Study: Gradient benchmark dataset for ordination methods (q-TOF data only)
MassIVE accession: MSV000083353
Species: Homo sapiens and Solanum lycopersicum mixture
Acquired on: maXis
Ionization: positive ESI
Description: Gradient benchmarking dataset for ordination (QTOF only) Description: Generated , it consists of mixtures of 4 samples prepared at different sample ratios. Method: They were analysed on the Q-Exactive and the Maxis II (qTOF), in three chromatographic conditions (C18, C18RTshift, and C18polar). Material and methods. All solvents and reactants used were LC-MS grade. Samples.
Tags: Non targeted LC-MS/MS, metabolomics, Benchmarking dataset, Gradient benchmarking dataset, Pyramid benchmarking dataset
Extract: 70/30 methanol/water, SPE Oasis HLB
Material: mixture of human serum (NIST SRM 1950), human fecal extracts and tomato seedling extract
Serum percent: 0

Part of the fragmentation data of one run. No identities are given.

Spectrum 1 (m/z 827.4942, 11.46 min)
major (25-100%)	519.2974, 827.4903
moderate (5-25%)	184.0717, 305.9735, 323.1577, 331.1507, 520.2935, 549.2653, 566.5437, 567.5581
minor (0-5%)	184.0486, 204.0937, 293.0701, 326.9593, 349.1029, 471.8403, 478.3404, 550.2783

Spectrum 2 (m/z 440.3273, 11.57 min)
major (25-100%)	440.3288
moderate (5-25%)	158.0337, 305.2813
minor (0-5%)	112.9961, 137.0565, 147.1204, 159.0370, 159.9671, 160.0324, 176.0464, 178.0973, 183.0463, 197.1338, 199.0746, 207.0310, 211.0761, 306.2863, 438.1968

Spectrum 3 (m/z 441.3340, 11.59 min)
major (25-100%)	158.0337, 441.3288
moderate (5-25%)	199.0732, 305.2808, 306.2823
minor (0-5%)	133.0964, 159.0358, 160.0479, 161.0506, 165.0899, 176.0410, 189.1672, 191.0074, 203.1835, 219.1402, 233.0737, 304.2724, 422.3058

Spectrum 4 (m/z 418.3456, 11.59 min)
major (25-100%)	136.0527, 137.0609, 138.0679, 177.0913, 400.3330
moderate (5-25%)	150.0671, 151.0732, 163.0738, 175.0768, 178.0959, 189.0939, 191.1059, 192.1149, 401.3350
minor (0-5%)	149.0613, 153.0535, 161.0626, 217.1225

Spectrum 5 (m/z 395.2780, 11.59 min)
major (25-100%)	148.9629, 173.0106, 174.9912, 176.9862, 177.0047, 189.0066
moderate (5-25%)	116.9812, 143.0023, 145.0161, 157.0155, 158.9956, 170.9962, 181.0534, 185.0103, 191.0041, 203.0207, 209.0853, 313.1711

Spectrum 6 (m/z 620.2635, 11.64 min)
major (25-100%)	477.9907, 540.0063, 558.0179, 561.2490
moderate (5-25%)	289.9429, 331.9536, 351.9596, 393.9708, 413.9772, 415.9711, 455.9852, 457.9851, 475.9919, 533.2519, 541.0095, 562.2526, 593.2757, 594.2781

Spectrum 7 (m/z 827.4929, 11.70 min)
major (25-100%)	827.4907
moderate (5-25%)	184.0721, 331.1919, 519.2937, 520.2896, 549.2682
minor (0-5%)	109.1017, 125.0894, 305.9841, 306.9780, 349.2341, 381.3236, 399.3129, 550.2721, 566.5521, 571.4763, 666.4621, 747.0084

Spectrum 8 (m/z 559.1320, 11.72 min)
major (25-100%)	559.1313
moderate (5-25%)	225.0530, 227.0438, 287.0064, 299.0596, 301.0632
minor (0-5%)	207.0355, 223.0611, 224.0699, 226.0464, 228.0405, 286.0178, 302.0628, 303.0194, 355.0638, 356.0679, 357.0728, 358.0629

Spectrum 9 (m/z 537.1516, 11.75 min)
major (25-100%)	223.0634, 225.0437, 285.0099, 299.0626, 355.0698, 356.0699
moderate (5-25%)	167.0557, 224.0647, 226.0441, 266.9996, 281.0517, 286.0097, 287.0067, 300.0609, 301.0603, 303.0233, 357.0686, 535.2656

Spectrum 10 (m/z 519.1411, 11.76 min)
major (25-100%)	167.0562, 299.0598, 344.9748
moderate (5-25%)	147.0643, 149.0427, 168.0574, 225.0478, 239.0938, 281.0506, 283.0266, 300.0594, 301.0553, 327.9697, 355.0718, 359.0244, 415.0397
minor (0-5%)	326.9654, 360.0270

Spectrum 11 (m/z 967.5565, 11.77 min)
major (25-100%)	967.5599
moderate (5-25%)	659.3661, 711.3157, 827.4849
minor (0-5%)	168.0657, 240.0030, 275.1963, 313.2759, 365.1421, 493.3893, 513.2327, 524.1041, 659.2719, 712.3308, 713.3166, 740.3647, 828.4978, 965.7466

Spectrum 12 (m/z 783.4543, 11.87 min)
major (25-100%)	184.0726, 783.4627
moderate (5-25%)	505.2393, 519.2914
minor (0-5%)	107.0857, 135.1166, 184.0385, 185.0772, 201.0874, 287.1643, 288.1756, 303.0650, 307.1079, 491.2727, 506.2464, 597.4929, 781.4882, 781.5589

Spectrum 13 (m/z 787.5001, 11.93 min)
major (25-100%)	184.0731, 787.4927
moderate (5-25%)	185.0777, 493.2727, 509.2679, 519.2983, 535.2873, 784.4636, 785.4798
minor (0-5%)	124.9984, 275.2081, 309.2416, 491.2614, 494.2771, 507.1662, 783.4608

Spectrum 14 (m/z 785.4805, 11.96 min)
major (25-100%)	184.0737, 785.4773
moderate (5-25%)	491.2614, 783.4570
minor (0-5%)	185.0753, 535.2930, 783.5657

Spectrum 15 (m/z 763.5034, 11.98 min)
major (25-100%)	184.0731, 307.2278
moderate (5-25%)	107.0857, 121.1053, 133.1023, 147.1152, 185.0802, 186.0766, 205.1586, 241.1953, 259.2094, 277.2128, 308.2233, 333.2426, 351.2511, 355.2661, 583.4543, 584.4311

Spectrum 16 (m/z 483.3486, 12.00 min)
major (25-100%)	481.3572, 483.3438
moderate (5-25%)	95.0534, 122.1014, 123.0423, 143.0836, 155.9921, 202.9966, 206.8743, 224.9217, 227.1280, 235.0757, 253.0691, 272.9388, 336.9949, 343.0221, 345.1348, 481.2650

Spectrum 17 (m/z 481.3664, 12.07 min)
major (25-100%)	481.3643
minor (0-5%)	116.9839, 149.1293, 160.9916, 170.0268, 185.0373, 191.0199, 197.9935, 204.0291, 225.0423, 227.1049, 236.9879, 252.9098, 253.2164, 277.8994, 283.1836, 351.1470, 391.2415

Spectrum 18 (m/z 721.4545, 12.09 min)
major (25-100%)	721.4472
moderate (5-25%)	184.0731, 465.2121, 497.3139, 498.3190
minor (0-5%)	109.1033, 121.1032, 128.0408, 207.1369, 213.1563, 239.2395, 247.1297, 283.1193, 313.2622, 466.2061, 621.9811, 718.4987, 719.5888

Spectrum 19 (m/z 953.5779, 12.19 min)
major (25-100%)	953.5801
moderate (5-25%)	659.3552, 697.3455, 813.5192
minor (0-5%)	129.0573, 147.1134, 163.1141, 178.9496, 285.2579, 314.2768, 317.1870, 369.3619, 481.3239, 495.2797, 660.3593, 698.3484, 814.4985, 950.5983

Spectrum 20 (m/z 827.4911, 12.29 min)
major (25-100%)	519.2934, 827.4902
moderate (5-25%)	331.1891, 520.2986, 549.2669, 729.4175, 809.4780, 810.4866
minor (0-5%)	301.1501, 454.3380, 531.2572, 550.2686, 565.4283, 591.3022, 703.4088, 730.4206, 758.4218, 810.4540

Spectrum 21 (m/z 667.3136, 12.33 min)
major (25-100%)	575.2640, 576.2684, 622.0175, 635.2831
moderate (5-25%)	125.0628, 299.0606, 355.0642, 474.2270, 502.1960, 547.2234, 559.2773, 573.2335, 575.1722, 576.1972, 577.2747, 603.2567, 633.2784, 636.2864

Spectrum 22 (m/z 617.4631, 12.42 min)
major (25-100%)	181.1201, 477.9921, 540.0042, 617.4589
moderate (5-25%)	95.0486, 125.0623, 151.1091, 163.1157, 244.9272, 289.9390, 331.9455, 333.9573, 393.9669, 455.9774, 475.9911, 519.4058, 558.0244, 615.4614

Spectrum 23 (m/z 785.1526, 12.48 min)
major (25-100%)	184.0727
moderate (5-25%)	185.0777, 219.1745, 275.1987, 335.2577, 524.5040, 609.4525, 785.1431
minor (0-5%)	124.9968, 349.2350, 525.5056

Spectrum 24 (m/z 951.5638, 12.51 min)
major (25-100%)	951.5611
moderate (5-25%)	695.3154, 696.3309, 811.4983, 812.4915
minor (0-5%)	219.1692, 316.2881, 468.3357, 537.3726, 696.2537, 813.4946, 815.5189

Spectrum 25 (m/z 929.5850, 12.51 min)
major (25-100%)	219.1751, 275.2014, 313.2715, 349.2378, 587.4665, 588.4672
moderate (5-25%)	131.0883, 133.1014, 220.1802, 247.2034, 257.1936, 276.2009, 314.2748, 350.2388, 589.4786
minor (0-5%)	260.1310, 349.1986, 811.4892

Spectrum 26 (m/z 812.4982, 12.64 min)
major (25-100%)	184.0733, 519.2947, 533.2667, 812.5037
moderate (5-25%)	185.0776, 358.2844, 381.3189, 399.3151, 479.0220, 520.2960, 534.2639, 537.2990, 809.5369, 809.5779, 810.5368, 810.6018
minor (0-5%)	199.0023, 335.2558

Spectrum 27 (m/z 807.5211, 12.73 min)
major (25-100%)	184.0742, 807.5207
moderate (5-25%)	301.1546, 313.2823, 497.2992, 551.2840
minor (0-5%)	104.1097, 133.1017, 146.9825, 214.1694, 275.2081, 302.1582, 333.1991, 335.2661, 336.1772, 498.3073, 804.5023, 805.4951

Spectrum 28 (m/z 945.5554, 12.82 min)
major (25-100%)	945.5583
moderate (5-25%)	321.2441, 667.3330, 681.3420
minor (0-5%)	147.1201, 216.0948, 262.8493, 405.1588, 457.2492, 508.0263, 519.3033, 682.3497, 943.6814

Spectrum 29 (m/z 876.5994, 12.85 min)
major (25-100%)	262.2516, 516.4750
moderate (5-25%)	245.2312, 250.2528, 263.2538, 280.2623, 504.4712, 517.4835, 518.4868, 519.5071, 534.4948, 535.4949, 858.5795
minor (0-5%)	131.0841, 263.2272, 283.0216, 696.5497, 859.6046

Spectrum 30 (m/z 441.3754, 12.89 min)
major (25-100%)	441.3697
moderate (5-25%)	95.0859, 121.0982, 123.1148, 125.0944, 135.1171, 179.1523, 189.1615, 200.1605, 207.1725, 233.1900, 234.1919, 235.1717, 245.1969, 287.2348, 288.2459, 399.8004, 423.3592

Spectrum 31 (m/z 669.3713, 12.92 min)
major (25-100%)	306.2794
moderate (5-25%)	286.0231, 288.0226, 307.2863, 318.0529, 346.0858, 364.0978, 496.4847, 622.0309
minor (0-5%)	95.0832, 308.2913, 320.0535, 327.1348, 347.0900, 348.0817, 357.2755, 365.0974, 541.3728

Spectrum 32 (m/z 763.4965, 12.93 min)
major (25-100%)	184.0733, 763.5024
moderate (5-25%)	185.0770, 259.2111, 507.2568
minor (0-5%)	124.9989, 183.0411, 194.1251, 219.1800, 222.0760, 263.1319, 291.1962, 465.3470, 497.3064, 508.2564, 533.3760, 651.4566, 667.4210

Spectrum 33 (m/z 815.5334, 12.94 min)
major (25-100%)	184.0724, 521.3037, 813.5109
moderate (5-25%)	121.0660, 151.0155, 265.0571, 308.2302, 324.2180, 395.2380, 401.3376, 522.3141, 535.2842, 536.2916, 812.4323, 812.6200

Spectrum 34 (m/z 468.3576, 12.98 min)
major (25-100%)	186.0623, 468.3590
moderate (5-25%)	131.0742, 165.0914, 166.0934, 167.0887, 171.0327, 187.0741, 187.1460, 195.0649, 219.0966, 227.1042, 246.0278, 297.1584, 305.2846, 314.1347, 325.0163, 352.3171

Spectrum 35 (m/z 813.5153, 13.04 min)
major (25-100%)	813.5088
moderate (5-25%)	184.0728, 519.2935, 520.2920, 535.2886
minor (0-5%)	98.9878, 135.1221, 185.0738, 259.2035, 303.1650, 317.2126, 338.2762, 521.3033, 535.2107, 536.2936, 537.2900, 810.5274, 811.5339

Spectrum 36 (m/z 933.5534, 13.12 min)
major (25-100%)	933.5516
moderate (5-25%)	277.2147, 313.2728, 589.4842, 655.3319, 656.3382, 681.3433
minor (0-5%)	177.1276, 179.1415, 278.2217, 314.2756, 351.2542, 590.4724, 607.2739, 607.2982, 629.2788, 682.3445, 771.4942

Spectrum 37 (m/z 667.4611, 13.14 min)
major (25-100%)	335.2202, 389.2353, 622.0250, 667.4558
moderate (5-25%)	133.0990, 135.1153, 287.1526, 317.2098, 333.2020, 335.2634, 336.2288, 373.2361, 391.2488, 539.3799, 664.4097, 664.4464, 665.4550, 665.4990

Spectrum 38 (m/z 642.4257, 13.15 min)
major (25-100%)	642.4241
moderate (5-25%)	133.0889, 133.1008, 177.1142, 187.1532, 219.1750, 221.1436, 243.2084, 263.1979, 267.1170, 288.1433, 321.2432, 377.2184, 421.2383, 517.3747, 529.3862, 595.3334, 640.4561

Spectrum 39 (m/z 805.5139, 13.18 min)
major (25-100%)	184.0723, 805.5046
moderate (5-25%)	111.1171, 146.9831, 335.2577, 497.3075, 549.2688
minor (0-5%)	133.1063, 149.1386, 185.0727, 261.2208, 305.2614, 353.2687, 354.1354, 468.3600, 498.3281, 550.2838, 741.9617

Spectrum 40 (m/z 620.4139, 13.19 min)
major (25-100%)	477.9901, 540.0065, 558.0168
moderate (5-25%)	289.9433, 331.9534, 351.9622, 393.9712, 413.9781, 415.9731, 455.9884, 457.9823, 475.9947, 541.0082
minor (0-5%)	290.9274, 291.9388, 333.9497, 353.9558, 478.9862

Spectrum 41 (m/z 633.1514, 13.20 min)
major (25-100%)	633.1486
moderate (5-25%)	223.0644, 299.0661, 355.0699, 356.0695, 357.0674, 358.0690, 519.4034
minor (0-5%)	207.1367, 224.0628, 225.0581, 285.0121, 286.0100, 287.0078, 300.0638, 301.0596, 361.0256, 545.2482

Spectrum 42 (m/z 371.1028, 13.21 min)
major (25-100%)	267.0019, 268.9815, 285.0102, 286.0094, 287.0049, 299.0605
moderate (5-25%)	167.0566, 225.0395, 268.0048, 269.9786, 270.9746, 281.0483, 283.0320, 300.0675, 301.0647, 303.0223, 304.0187, 355.0711

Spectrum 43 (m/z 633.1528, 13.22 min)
major (25-100%)	633.1497
moderate (5-25%)	223.0643, 301.0595, 357.0678
minor (0-5%)	224.0651, 225.0514, 227.0403, 285.0088, 286.0077, 287.0094, 299.0634, 300.0618, 355.0735, 356.0759, 358.0691, 361.0244, 519.3995, 545.2521

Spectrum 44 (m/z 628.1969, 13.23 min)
major (25-100%)	223.0638, 225.0435, 285.0092, 299.0620, 355.0701, 356.0703, 359.0282
moderate (5-25%)	167.0558, 224.0654, 267.0004, 281.0519, 286.0117, 300.0640, 301.0607, 357.0688, 360.0275, 371.1015, 373.0833

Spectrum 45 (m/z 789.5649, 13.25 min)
major (25-100%)	184.0734, 789.5623
minor (0-5%)	109.1031, 185.0791, 186.0768, 219.1744, 275.2004, 337.2702, 349.2372, 357.2775, 358.2834, 397.2734, 398.2737, 415.2833, 416.2839, 433.3003, 611.4745, 787.5952

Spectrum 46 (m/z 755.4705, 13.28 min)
major (25-100%)	184.0733, 755.4690
moderate (5-25%)	491.2648, 505.2787
minor (0-5%)	137.0594, 185.0784, 307.2289, 492.2637, 506.2690, 629.4381

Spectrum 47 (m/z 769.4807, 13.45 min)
major (25-100%)	184.0737, 767.4661, 769.4867
moderate (5-25%)	489.2476, 491.2603, 519.3054, 712.5674
minor (0-5%)	121.1015, 125.0018, 145.1020, 156.9919, 164.0103, 185.0776, 235.2090, 257.1838, 347.2159, 369.1862, 625.5131

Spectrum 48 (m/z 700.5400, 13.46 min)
major (25-100%)	184.0732, 248.2365, 249.2374, 262.2531, 502.4572
moderate (5-25%)	109.1066, 133.1004, 231.2212, 236.2322, 263.2601, 266.2464, 280.2665, 313.2805, 520.4708, 521.4769, 573.4904, 574.4921, 700.5499

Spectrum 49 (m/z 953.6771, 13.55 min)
major (25-100%)	953.6707
moderate (5-25%)	273.2083, 290.1092, 335.0815, 951.5843

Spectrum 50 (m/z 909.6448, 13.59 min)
major (25-100%)	909.6481
moderate (5-25%)	305.9784, 743.4775
minor (0-5%)	117.0943, 184.0867, 259.0880, 283.0157, 300.1514, 305.1153, 348.9182, 425.2148, 537.0304, 623.5052, 651.1750, 699.2507

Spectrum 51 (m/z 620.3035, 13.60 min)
major (25-100%)	540.0071, 561.2865, 562.2890
moderate (5-25%)	331.9539, 393.9709, 413.9787, 415.9721, 455.9888, 460.2254, 461.2333, 475.9946, 477.9905, 533.2554, 541.0106, 558.0190, 563.2933, 593.2774, 594.2810

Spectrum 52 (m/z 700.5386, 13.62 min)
major (25-100%)	184.0734, 248.2375, 262.2545
moderate (5-25%)	236.2354, 249.2412, 250.2595, 263.2555, 272.2684, 280.2623, 502.4610, 503.4665, 504.4807, 520.4738, 521.4777, 573.4794, 574.4940, 643.2861, 644.2976

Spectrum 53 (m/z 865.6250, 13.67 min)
major (25-100%)	865.6219
minor (0-5%)	130.0617, 184.0740, 219.0199, 271.9977, 291.2034, 305.9771, 335.2632, 522.5327, 552.3777, 575.3951, 736.3589, 807.4996

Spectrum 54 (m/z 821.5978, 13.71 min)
major (25-100%)	821.5959
moderate (5-25%)	184.0741
minor (0-5%)	162.9081, 167.0570, 175.1445, 220.1272, 221.0279, 223.0614, 239.0957, 260.9751, 283.0147, 284.8137, 345.2811, 355.0638, 410.2794, 474.9933, 560.4947, 638.1151

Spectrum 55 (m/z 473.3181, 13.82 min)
major (25-100%)	249.0693, 305.1331, 361.1928
moderate (5-25%)	250.0683, 306.1335, 362.1982, 417.2650, 473.3173
minor (0-5%)	147.1178, 179.0682, 211.1497, 362.1607, 363.1974, 365.2888, 418.2018, 418.2623, 419.2450, 471.3489

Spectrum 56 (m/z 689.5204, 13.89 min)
major (25-100%)	689.5182
minor (0-5%)	107.9718, 115.0757, 132.9942, 135.1258, 149.1291, 164.0868, 183.0136, 183.0625, 189.1328, 194.9997, 215.0266, 275.2034, 294.2396, 295.1415, 351.2414, 387.1459, 511.4888

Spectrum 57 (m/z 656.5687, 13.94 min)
major (25-100%)	282.2804, 656.5632
moderate (5-25%)	149.0981, 171.1155, 177.1616, 178.1644, 251.1800, 283.2809, 349.2151, 639.5449
minor (0-5%)	165.0904, 206.1001, 240.1015, 281.2895, 337.2701, 375.3025, 639.4905

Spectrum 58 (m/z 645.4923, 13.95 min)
major (25-100%)	645.4917
moderate (5-25%)	519.4009
minor (0-5%)	95.0881, 107.0854, 133.1017, 137.0622, 139.1086, 161.1389, 249.1825, 277.1442, 281.1732, 313.2711, 335.1820, 370.2260, 391.2036, 531.4048, 589.3555, 643.4691

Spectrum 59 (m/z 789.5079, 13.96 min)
major (25-100%)	184.0735
moderate (5-25%)	185.0764, 186.0772, 789.5088
minor (0-5%)	533.2753, 786.5936

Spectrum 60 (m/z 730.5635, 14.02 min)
major (25-100%)	134.9836, 184.0737, 414.3005
moderate (5-25%)	183.0475, 211.1491, 223.0934, 231.1800, 249.1854, 299.2570, 321.2554, 339.2675, 415.3041, 505.3893, 600.5020, 619.4612, 620.4705, 621.4928, 629.4809

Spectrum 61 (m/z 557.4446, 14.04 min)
major (25-100%)	557.4376
moderate (5-25%)	107.0853, 110.1064, 119.0891, 137.1170, 142.0849, 189.1515, 197.0108, 209.1450, 211.0974, 251.0838, 259.0550, 313.1961, 350.2506
minor (0-5%)	199.1507, 514.9858

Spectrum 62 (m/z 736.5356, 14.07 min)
major (25-100%)	736.5323
minor (0-5%)	134.9779, 184.0704, 275.2025, 304.2549, 337.2528, 371.2238, 373.2393, 453.2422, 454.2446, 554.5046, 555.5202, 621.4899, 622.4894, 623.4208, 627.4702, 628.4767, 733.4817

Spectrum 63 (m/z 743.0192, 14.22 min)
major (25-100%)	184.0737, 262.2511, 414.2139
moderate (5-25%)	263.2563, 272.2549, 280.2631, 351.1951, 354.1973, 355.1974, 356.1850, 416.2103, 504.4695, 516.4756, 534.4952, 592.4064, 608.4261, 628.4649, 739.5286

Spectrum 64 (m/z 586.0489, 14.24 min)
major (25-100%)	558.0197, 586.0488
moderate (5-25%)	109.1046, 131.0829, 135.0794, 173.1342, 181.1218, 198.1369, 209.1332, 253.1925, 267.9424, 290.9295, 393.9692, 455.9943, 475.9866, 496.0049, 504.3671, 559.0214

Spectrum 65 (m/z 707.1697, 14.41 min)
major (25-100%)	707.1673
moderate (5-25%)	134.9818, 184.0741, 223.0644, 225.0596, 285.0114, 287.0034, 299.0620, 301.0574, 355.0677, 356.0697, 357.0681, 358.0700, 359.0319, 361.0298, 595.4725
minor (0-5%)	360.0279, 597.4807

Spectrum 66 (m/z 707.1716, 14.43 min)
major (25-100%)	707.1675
moderate (5-25%)	223.0641, 299.0622, 301.0590, 355.0700, 356.0706, 357.0684, 359.0289, 361.0280
minor (0-5%)	184.0733, 224.0627, 225.0474, 285.0110, 286.0118, 287.0081, 300.0630, 358.0671, 360.0288

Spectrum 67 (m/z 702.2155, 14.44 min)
major (25-100%)	223.0640, 285.0098, 299.0617, 355.0693, 356.0710, 359.0286
moderate (5-25%)	167.0560, 224.0660, 225.0435, 281.0523, 286.0106, 297.0824, 300.0631, 341.0181, 357.0675, 360.0295, 371.1019, 429.0883

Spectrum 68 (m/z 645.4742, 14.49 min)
major (25-100%)	137.0584, 277.1816, 333.2048, 389.2342, 645.4716
moderate (5-25%)	112.0690, 138.0605, 203.1803, 221.1909, 231.1625, 249.1835, 278.1852, 313.2684, 316.2323, 390.2298, 519.4026, 559.4005, 560.3901

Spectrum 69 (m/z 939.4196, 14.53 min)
major (25-100%)	771.5033, 772.5029
moderate (5-25%)	521.3061, 773.4976
minor (0-5%)	336.2707, 365.1017, 459.2598, 491.2629, 491.2995, 493.2824, 772.4038, 819.6495

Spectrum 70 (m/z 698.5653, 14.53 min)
major (25-100%)	262.2537, 263.2545
moderate (5-25%)	250.2536, 280.2661, 355.0736, 518.4854, 571.4725, 573.4789, 574.4879, 680.5496, 696.5427
minor (0-5%)	163.0762, 183.0408, 194.9993, 251.2655, 275.1921, 299.0639, 500.4753

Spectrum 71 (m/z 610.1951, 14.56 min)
major (25-100%)	239.0962, 285.0118, 299.0626, 355.0686, 356.0701
moderate (5-25%)	167.0578, 221.0821, 267.0005, 277.2129, 281.0508, 286.0146, 287.0106, 300.0616, 303.0242, 344.9725, 357.0685, 400.9815, 418.9948

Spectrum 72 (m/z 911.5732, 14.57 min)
major (25-100%)	911.5678
moderate (5-25%)	147.1129, 172.9616, 184.0718, 226.9486, 283.0271, 309.2390, 369.1985, 373.1380, 408.1621, 436.2541, 462.9188, 559.4584, 643.4694, 655.3348, 659.3512, 771.5018

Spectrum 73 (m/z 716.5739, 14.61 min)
major (25-100%)	282.2776, 536.5040, 537.5035
moderate (5-25%)	135.1154, 184.0740, 247.2410, 254.2489, 262.2540, 263.2531, 264.2672, 272.2558, 273.2614, 283.2797, 507.4013, 518.4998, 538.5130, 554.5150, 555.5183

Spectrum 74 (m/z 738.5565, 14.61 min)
major (25-100%)	625.4440, 738.5493
moderate (5-25%)	179.1815, 184.0727, 292.0223, 293.2212, 305.2411, 337.2709, 347.1655, 429.2309, 468.3972, 609.4569, 623.4412, 626.4518, 627.4623, 628.4214, 629.4776, 736.5521
